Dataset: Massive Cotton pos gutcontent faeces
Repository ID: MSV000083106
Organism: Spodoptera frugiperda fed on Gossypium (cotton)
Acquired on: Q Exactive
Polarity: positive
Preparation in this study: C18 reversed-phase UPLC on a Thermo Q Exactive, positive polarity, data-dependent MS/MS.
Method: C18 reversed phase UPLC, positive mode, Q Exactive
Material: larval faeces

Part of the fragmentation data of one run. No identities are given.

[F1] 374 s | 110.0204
68.9941 / 1; 72.9379 / 2; 77.9994 / 77; 87.0046 / 100; 96.0098 / 2

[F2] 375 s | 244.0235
82.0146 / 18; 83.9991 / 6; 100.0248 / 12; 128.9512 / 15; 130.9666 / 12; 148.9773 / 9; 161.9708 / 10; 164.9753 / 5; 174.9766 / 7; 179.9813 / 100; 197.9918 / 80; 202.9971 / 23; 215.2195 / 6; 220.2563 / 6; 220.2672 / 7; 220.9057 / 12; 221.0079 / 7; 225.9953 / 6

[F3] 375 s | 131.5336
78.9585 / 6; 78.9998 / 10; 80.9933 / 7; 88.0048 / 100; 97.0101 / 12; 99.0036 / 24; 104.0092 / 9; 108.9999 / 6; 113.1413 / 5; 115.9645 / 12; 120.0239 / 7; 122.0195 / 64

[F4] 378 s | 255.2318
55.9351 / 6; 65.9442 / 3; 73.0747 / 3; 95.0859 / 4; 169.9328 / 9; 179.1579 / 3; 183.9123 / 17; 185.9281 / 6; 195.9121 / 8; 201.9225 / 7; 203.9387 / 4; 213.9226 / 100; 217.2261 / 3; 217.9509 / 3; 226.9549 / 6; 231.9332 / 30; 236.9385 / 17; 255.2320 / 9

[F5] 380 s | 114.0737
69.0705 / 3; 71.0298 / 12; 72.9378 / 28; 73.0474 / 72; 75.0267 / 3; 79.0548 / 2; 90.9482 / 9; 91.0011 / 8; 91.0579 / 100; 96.0810 / 2; 100.0064 / 2; 106.9395 / 2

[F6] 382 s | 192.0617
59.0043 / 2; 59.0063 / 2; 61.9777 / 2; 82.0143 / 7; 86.9930 / 2; 100.0247 / 6; 107.0785 / 2; 110.0091 / 35; 113.9639 / 3; 123.9644 / 9; 128.0195 / 100; 146.0299 / 15; 148.9772 / 4; 150.0143 / 4; 151.0356 / 7; 160.0505 / 5; 168.9402 / 3; 169.0344 / 6

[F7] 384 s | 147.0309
74.0060 / 5; 94.1260 / 5; 105.9544 / 6; 110.0748 / 5; 123.9646 / 30; 124.0152 / 100

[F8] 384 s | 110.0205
68.9939 / 1; 72.9378 / 2; 77.9994 / 86; 87.0046 / 100; 90.9483 / 2; 96.0098 / 3

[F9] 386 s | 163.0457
55.0550 / 2; 57.0705 / 3; 89.0602 / 5; 92.0836 / 2; 104.0093 / 2; 107.0377 / 2; 121.9578 / 2; 122.0193 / 12; 132.0809 / 4; 138.0341 / 4; 139.9824 / 5; 140.0299 / 100; 145.0285 / 2; 145.0349 / 2; 163.0458 / 71

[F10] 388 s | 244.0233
73.0394 / 5; 82.0145 / 14; 84.9601 / 6; 98.1197 / 5; 100.0248 / 14; 123.8982 / 6; 128.9509 / 11; 143.9967 / 6; 148.9772 / 8; 174.9764 / 7; 179.9811 / 100; 197.9918 / 68; 202.8946 / 7; 202.9970 / 13; 203.0394 / 6; 220.9062 / 13; 221.0077 / 6; 225.9961 / 8

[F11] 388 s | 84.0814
56.0502 / 52; 72.0285 / 53; 84.0814 / 100

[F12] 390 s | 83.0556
53.0029 / 74; 54.2059 / 25; 56.0502 / 100; 60.4388 / 27; 60.8451 / 25; 64.5241 / 23; 69.1747 / 24; 71.9627 / 31; 73.3937 / 32; 76.5170 / 25; 80.6737 / 28

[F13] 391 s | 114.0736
62.0246 / 4; 69.0706 / 2; 71.0297 / 12; 72.9377 / 24; 73.0475 / 81; 79.0549 / 3; 90.0905 / 2; 90.9481 / 10; 91.0012 / 10; 91.0579 / 100; 93.0372 / 3; 96.0812 / 3; 105.9601 / 2

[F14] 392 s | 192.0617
60.9958 / 2; 68.9829 / 4; 82.0144 / 6; 86.9932 / 4; 96.9955 / 4; 100.0248 / 9; 110.0091 / 27; 123.9646 / 7; 128.0195 / 100; 146.0296 / 11; 151.0241 / 4; 151.0354 / 4; 166.9873 / 3; 168.9401 / 4; 169.0348 / 9; 173.0052 / 2

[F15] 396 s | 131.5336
78.9997 / 13; 79.0185 / 18; 88.0048 / 100; 97.0102 / 20; 98.9093 / 4; 99.0037 / 23; 104.0089 / 5; 115.9646 / 8; 116.9726 / 4; 122.0196 / 56

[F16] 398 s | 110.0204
68.9942 / 1; 72.9377 / 2; 77.9994 / 85; 87.0046 / 100; 90.9483 / 2; 96.0099 / 2

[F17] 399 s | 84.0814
53.0030 / 46; 56.0502 / 49; 65.8821 / 25; 84.0813 / 100

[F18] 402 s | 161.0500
57.0183 / 4; 78.9312 / 7; 97.9921 / 5; 119.9574 / 21; 120.0240 / 12; 128.9513 / 5; 133.1018 / 5; 138.0342 / 100; 159.0738 / 5; 161.0502 / 38

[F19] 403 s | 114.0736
52.0227 / 1; 62.0244 / 3; 71.0298 / 10; 72.9378 / 24; 73.0474 / 77; 75.0266 / 3; 79.0547 / 2; 90.9482 / 8; 91.0012 / 9; 91.0579 / 100; 96.0811 / 3

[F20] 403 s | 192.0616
61.9180 / 2; 68.9827 / 2; 77.9749 / 2; 82.0144 / 8; 86.9934 / 4; 100.0248 / 5; 110.0090 / 25; 114.8477 / 2; 123.9646 / 8; 128.0195 / 100; 138.9864 / 2; 146.0300 / 11; 146.9804 / 3; 151.0353 / 8; 162.0756 / 2; 166.9876 / 3; 168.9404 / 5; 169.0346 / 5

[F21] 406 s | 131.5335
78.9996 / 12; 79.0186 / 18; 80.9932 / 8; 88.0048 / 100; 97.0103 / 20; 99.0037 / 26; 100.0249 / 4; 104.0092 / 6; 107.9506 / 5; 115.9644 / 16; 116.9726 / 5; 122.0195 / 52; 125.9610 / 4

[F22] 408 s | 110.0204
68.9941 / 1; 72.9378 / 3; 77.9994 / 100; 87.0046 / 97; 90.9482 / 2; 96.0098 / 2

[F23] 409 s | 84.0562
53.0029 / 5; 56.0445 / 3; 56.0501 / 11; 84.0562 / 100

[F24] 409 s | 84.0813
55.0641 / 25; 56.0502 / 100; 70.9765 / 23; 84.0813 / 96

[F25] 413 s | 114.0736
53.0190 / 1; 62.0245 / 5; 69.0705 / 3; 71.0297 / 9; 72.9378 / 19; 73.0475 / 81; 75.0268 / 2; 79.0548 / 4; 81.9964 / 2; 90.9482 / 5; 91.0012 / 7; 91.0579 / 100; 93.0371 / 2; 96.0813 / 3

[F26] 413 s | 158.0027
60.9870 / 2; 74.9381 / 2; 78.9976 / 11; 82.9217 / 1; 92.0975 / 2; 97.0080 / 19; 106.9924 / 72; 112.0758 / 2; 112.8441 / 2; 115.9644 / 3; 116.9618 / 2; 116.9673 / 2; 116.9767 / 2; 125.0028 / 100; 148.0183 / 3; 158.0031 / 5

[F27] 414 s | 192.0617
64.9732 / 2; 68.9828 / 3; 80.1039 / 2; 82.0143 / 6; 86.9931 / 3; 100.0247 / 7; 105.0036 / 2; 110.0090 / 28; 114.0902 / 2; 123.9646 / 7; 128.0195 / 100; 146.0298 / 13; 148.9768 / 4; 151.0243 / 3; 151.0353 / 5; 166.9869 / 2; 168.9399 / 6; 169.0347 / 8

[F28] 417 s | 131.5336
64.0017 / 3; 78.9996 / 19; 79.0184 / 11; 80.9934 / 3; 88.0048 / 100; 91.0579 / 6; 97.0099 / 13; 99.0039 / 19; 100.0138 / 4; 100.9861 / 4; 104.0093 / 5; 111.0209 / 4; 115.9643 / 10; 116.9721 / 5; 119.1088 / 3; 122.0195 / 50

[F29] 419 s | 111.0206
56.9655 / 6; 60.0451 / 4; 77.9993 / 1; 78.9995 / 14; 79.0185 / 8; 87.0047 / 1; 88.0048 / 100; 97.0100 / 12

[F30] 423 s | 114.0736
62.0244 / 4; 71.0297 / 15; 72.0814 / 2; 72.9378 / 12; 73.0475 / 74; 75.0266 / 3; 90.9481 / 3; 91.0012 / 9; 91.0579 / 100; 94.0773 / 1; 94.9790 / 2; 96.0812 / 1; 97.0652 / 2; 100.0061 / 2

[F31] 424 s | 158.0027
56.9653 / 2; 60.9874 / 2; 63.0028 / 3; 74.9382 / 2; 78.9976 / 14; 83.9619 / 2; 89.9237 / 2; 97.0080 / 19; 106.9923 / 74; 115.9643 / 6; 116.9676 / 4; 116.9767 / 2; 125.0028 / 100; 130.0079 / 4; 131.9255 / 2; 148.0187 / 3; 158.0027 / 6

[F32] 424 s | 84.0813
56.0502 / 70; 78.0783 / 23; 84.0814 / 100

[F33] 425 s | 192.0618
75.0866 / 2; 82.0144 / 6; 86.9933 / 3; 100.0247 / 5; 109.9034 / 2; 110.0090 / 27; 113.9641 / 4; 123.9645 / 5; 128.0195 / 100; 146.0296 / 11; 151.0246 / 2; 151.0354 / 6; 168.9402 / 5; 169.0347 / 6

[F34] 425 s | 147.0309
91.0547 / 23; 105.9541 / 4; 109.9357 / 2; 119.0494 / 100; 123.9645 / 16; 124.0151 / 42; 142.0255 / 4

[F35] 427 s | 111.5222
56.9655 / 6; 60.0451 / 2; 69.9945 / 2; 70.0658 / 2; 78.9996 / 18; 79.0184 / 8; 79.9973 / 9; 80.0351 / 2; 88.0048 / 100; 89.0025 / 59; 97.0101 / 9; 98.0079 / 9

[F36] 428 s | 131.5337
58.0449 / 3; 61.9339 / 3; 78.9995 / 10; 79.0184 / 10; 88.0048 / 100; 89.9404 / 4; 91.0579 / 3; 97.0103 / 15; 97.0335 / 3; 99.0038 / 18; 115.9644 / 11; 122.0195 / 41

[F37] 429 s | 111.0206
56.9655 / 5; 57.9355 / 2; 60.0451 / 3; 70.0130 / 1; 74.9760 / 2; 77.9994 / 2; 78.9996 / 19; 79.0185 / 7; 87.0047 / 2; 88.0048 / 100; 97.0100 / 16

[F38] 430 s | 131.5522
73.0475 / 4; 78.9997 / 12; 79.0186 / 11; 80.9934 / 5; 88.0048 / 100; 89.9403 / 4; 91.0578 / 4; 97.0103 / 15; 99.0038 / 15; 104.0092 / 6; 107.9511 / 3; 111.0206 / 4; 113.9638 / 3; 115.9644 / 12; 115.9744 / 3; 122.0195 / 43

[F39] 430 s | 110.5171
56.9656 / 7; 60.0451 / 3; 70.0132 / 2; 70.0330 / 2; 78.9996 / 20; 79.0185 / 9; 79.9973 / 17; 80.0351 / 5; 85.0027 / 2; 88.0048 / 100; 89.0025 / 84; 89.0403 / 2; 97.0101 / 16; 98.0078 / 9; 98.9617 / 3

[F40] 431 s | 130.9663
71.9299 / 13; 75.0268 / 5; 78.9994 / 14; 79.0184 / 17; 88.0048 / 100; 89.9403 / 17; 93.0371 / 6; 97.0102 / 22; 107.9509 / 12; 115.8611 / 5; 115.9642 / 10; 125.9609 / 9; 127.1132 / 5; 130.9667 / 10

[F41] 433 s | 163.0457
55.0549 / 2; 57.0706 / 5; 80.9457 / 1; 81.0705 / 1; 89.0604 / 7; 97.9916 / 2; 104.0092 / 3; 109.0653 / 2; 116.9663 / 1; 121.9572 / 2; 122.0195 / 12; 130.0653 / 2; 132.0807 / 4; 138.0341 / 5; 139.9819 / 7; 140.0298 / 100; 148.9773 / 2; 163.0458 / 79

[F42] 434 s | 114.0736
62.0245 / 4; 69.0706 / 3; 69.9459 / 1; 71.0298 / 13; 72.9378 / 10; 73.0475 / 87; 79.0547 / 3; 81.9959 / 2; 90.9483 / 3; 91.0011 / 6; 91.0579 / 100; 93.0372 / 1; 96.0815 / 1

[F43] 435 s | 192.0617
57.9828 / 2; 61.9720 / 2; 68.9829 / 3; 82.0144 / 4; 86.9935 / 4; 89.0244 / 2; 91.9882 / 2; 100.0249 / 7; 110.0091 / 26; 123.9649 / 5; 128.0195 / 100; 146.0297 / 11; 148.9772 / 3; 151.0354 / 6; 166.9883 / 2; 168.9409 / 4; 168.9769 / 2; 169.0352 / 5

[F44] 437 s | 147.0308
91.0547 / 26; 93.0971 / 5; 106.0048 / 7; 119.0495 / 100; 123.9646 / 34; 124.0152 / 87

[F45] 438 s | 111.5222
56.9655 / 6; 60.0450 / 5; 62.0533 / 2; 70.0132 / 3; 74.9758 / 1; 78.9996 / 14; 79.0184 / 6; 79.9973 / 15; 88.0048 / 100; 89.0025 / 64; 97.0100 / 15; 98.0076 / 8

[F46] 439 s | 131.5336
66.9873 / 2; 68.0351 / 3; 73.0473 / 4; 78.9997 / 14; 79.0184 / 9; 80.9933 / 3; 88.0048 / 100; 91.0578 / 4; 97.0104 / 17; 99.0038 / 16; 104.0091 / 4; 115.9645 / 11; 122.0196 / 38; 125.9615 / 4; 128.8318 / 3

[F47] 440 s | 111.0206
56.9655 / 5; 60.0451 / 3; 70.0131 / 2; 77.9994 / 2; 78.9996 / 16; 79.0184 / 6; 87.0045 / 2; 88.0048 / 100; 97.0100 / 14

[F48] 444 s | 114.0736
60.0727 / 1; 61.0110 / 1; 61.9495 / 1; 62.0243 / 3; 69.0704 / 2; 71.0298 / 13; 72.9378 / 12; 73.0474 / 90; 75.0266 / 2; 79.0546 / 2; 81.9964 / 1; 90.9481 / 4; 91.0010 / 4; 91.0579 / 100; 96.0814 / 1; 100.0061 / 2; 114.0738 / 6

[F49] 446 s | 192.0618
68.9829 / 3; 82.0144 / 6; 86.9931 / 4; 96.9955 / 2; 100.0247 / 7; 110.0091 / 29; 123.9645 / 5; 128.0195 / 100; 132.9564 / 2; 146.0299 / 11; 146.9799 / 2; 148.9771 / 2; 151.0239 / 3; 151.0353 / 5; 152.8234 / 2; 166.9872 / 2; 168.9397 / 5; 169.0345 / 5

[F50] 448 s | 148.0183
50.9469 / 6; 51.0172 / 6; 92.0580 / 22; 119.0491 / 10; 120.0528 / 100; 148.0184 / 21

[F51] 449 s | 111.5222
54.9318 / 1; 56.9654 / 8; 60.0451 / 3; 74.9761 / 1; 77.0177 / 2; 78.9996 / 18; 79.0185 / 9; 79.9973 / 14; 80.0347 / 2; 88.0048 / 100; 89.0025 / 63; 97.0100 / 11; 98.0076 / 10

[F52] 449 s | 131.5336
61.9772 / 2; 73.0475 / 3; 73.0948 / 2; 74.0562 / 2; 78.9995 / 18; 79.0186 / 13; 88.0048 / 100; 91.0579 / 3; 97.0101 / 18; 99.0037 / 13; 104.0091 / 6; 111.0209 / 4; 115.9642 / 13; 116.9719 / 3; 122.0195 / 32; 122.9968 / 2

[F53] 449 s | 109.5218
67.0549 / 1; 68.9941 / 2; 72.9379 / 2; 74.9982 / 2; 77.0016 / 3; 77.9994 / 77; 86.0070 / 4; 87.0046 / 100; 90.9483 / 1; 96.0098 / 2

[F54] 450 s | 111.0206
56.9654 / 4; 60.0450 / 3; 77.9992 / 2; 78.9995 / 20; 79.0186 / 5; 88.0048 / 100; 97.0099 / 12; 98.9617 / 1

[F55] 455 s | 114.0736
61.0110 / 2; 62.0243 / 5; 69.0704 / 2; 71.0297 / 12; 72.9377 / 10; 73.0474 / 97; 75.0266 / 2; 90.9480 / 3; 91.0012 / 6; 91.0579 / 100; 96.0813 / 1; 102.0082 / 1; 106.0207 / 1; 114.0734 / 6

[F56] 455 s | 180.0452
56.9655 / 34; 97.9918 / 30; 113.9639 / 3; 116.0022 / 8; 121.0650 / 100; 128.9509 / 4; 134.0127 / 2; 138.0913 / 10; 146.9613 / 1

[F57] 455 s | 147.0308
64.9278 / 3; 75.0148 / 2; 91.0547 / 25; 119.0494 / 100; 123.9647 / 19; 124.0151 / 48; 142.0255 / 5

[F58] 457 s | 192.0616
68.9828 / 3; 82.0143 / 8; 86.9931 / 3; 98.9702 / 2; 100.0248 / 7; 101.0503 / 2; 110.0091 / 31; 118.0349 / 2; 123.9647 / 7; 128.0195 / 100; 146.0299 / 15; 146.9803 / 2; 148.9766 / 2; 150.9298 / 3; 151.0354 / 9; 166.9876 / 2; 168.9400 / 7; 169.0347 / 5

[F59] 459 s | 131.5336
54.8979 / 2; 60.8908 / 2; 73.0475 / 3; 78.9997 / 10; 79.0185 / 8; 88.0048 / 100; 91.0579 / 6; 93.0371 / 2; 97.0103 / 15; 99.0036 / 13; 100.0144 / 5; 104.0089 / 3; 111.0209 / 2; 115.9644 / 10; 122.0195 / 39

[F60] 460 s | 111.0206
56.9655 / 4; 60.0450 / 4; 70.0133 / 1; 77.9993 / 2; 78.9995 / 17; 79.0185 / 8; 88.0048 / 100; 97.0100 / 12

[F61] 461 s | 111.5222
56.9655 / 6; 60.0449 / 3; 62.0868 / 2; 70.0131 / 2; 78.9996 / 19; 79.0184 / 6; 79.9972 / 14; 88.0048 / 100; 89.0025 / 74; 92.9002 / 2; 97.0101 / 10; 98.0077 / 12

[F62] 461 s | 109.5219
67.0550 / 1; 68.9942 / 2; 72.9378 / 2; 74.9982 / 2; 77.0017 / 3; 77.9994 / 82; 86.0069 / 4; 87.0046 / 100; 90.9482 / 1

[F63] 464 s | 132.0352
73.0475 / 8; 76.9477 / 5; 78.9996 / 11; 79.0186 / 9; 79.9973 / 9; 80.9933 / 5; 88.0048 / 100; 89.0025 / 63; 91.0578 / 15; 97.0100 / 15; 98.0077 / 11; 99.0038 / 24; 104.0091 / 10; 111.0202 / 5; 115.9645 / 11; 117.9596 / 10; 118.9672 / 5; 122.0194 / 77

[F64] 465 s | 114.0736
61.0111 / 2; 62.0246 / 6; 71.0297 / 10; 72.0815 / 1; 72.9378 / 7; 73.0475 / 100; 75.0266 / 3; 81.9961 / 1; 83.0858 / 1; 90.9480 / 2; 91.0012 / 4; 91.0579 / 93; 114.0736 / 5

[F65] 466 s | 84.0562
56.0502 / 22; 70.0128 / 4; 84.0562 / 100

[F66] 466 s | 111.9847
68.0121 / 1; 70.0658 / 2; 79.9973 / 11; 80.0350 / 3; 88.0048 / 7; 89.0026 / 100; 89.0402 / 1; 97.0100 / 1; 98.0077 / 13; 101.0106 / 1

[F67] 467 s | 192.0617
68.9827 / 4; 82.0143 / 7; 86.9931 / 2; 96.9953 / 2; 100.0247 / 7; 110.0091 / 27; 123.9646 / 6; 128.0195 / 100; 140.8551 / 2; 146.0300 / 13; 151.0354 / 8; 166.9873 / 2; 168.9401 / 5; 169.0346 / 4

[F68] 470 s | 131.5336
56.9653 / 2; 69.9943 / 3; 73.0472 / 2; 78.9995 / 15; 79.0185 / 9; 88.0048 / 100; 91.0579 / 3; 97.0101 / 17; 99.0038 / 9; 100.0143 / 4; 104.0092 / 4; 111.0201 / 2; 115.9645 / 10; 116.9722 / 3; 122.0195 / 27

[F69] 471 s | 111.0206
56.9655 / 4; 60.0450 / 3; 70.0131 / 1; 78.9996 / 20; 79.0184 / 8; 87.0045 / 1; 88.0048 / 100; 97.0101 / 11

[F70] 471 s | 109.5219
67.0549 / 2; 68.9942 / 2; 72.9378 / 2; 74.9983 / 2; 77.0015 / 3; 77.9994 / 80; 86.0069 / 3; 87.0046 / 100; 90.9481 / 1; 96.0095 / 1

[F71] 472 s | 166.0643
58.9611 / 6; 81.9857 / 6; 83.9762 / 6; 84.0119 / 31; 102.0223 / 86; 120.0326 / 27; 122.0494 / 8; 124.0873 / 9; 124.9786 / 7; 125.0382 / 12; 142.9671 / 100; 143.0483 / 13; 148.0184 / 10

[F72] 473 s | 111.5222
56.9655 / 5; 78.9995 / 18; 79.0185 / 11; 79.9973 / 18; 80.0348 / 3; 88.0048 / 100; 89.0025 / 69; 97.0100 / 11; 98.0077 / 11

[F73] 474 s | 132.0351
73.0474 / 14; 78.9996 / 15; 79.0185 / 14; 79.9973 / 10; 80.9933 / 5; 88.0048 / 100; 89.0025 / 87; 91.0579 / 19; 91.9290 / 5; 97.0102 / 13; 98.0077 / 6; 99.0038 / 34; 104.0091 / 8; 115.9644 / 15; 117.9601 / 12; 122.0195 / 73; 126.9988 / 5

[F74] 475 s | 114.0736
62.0244 / 3; 69.0703 / 1; 71.0298 / 13; 72.9377 / 5; 73.0475 / 100; 75.0266 / 2; 79.0549 / 1; 81.9963 / 2; 91.0012 / 6; 91.0579 / 75; 114.0735 / 5
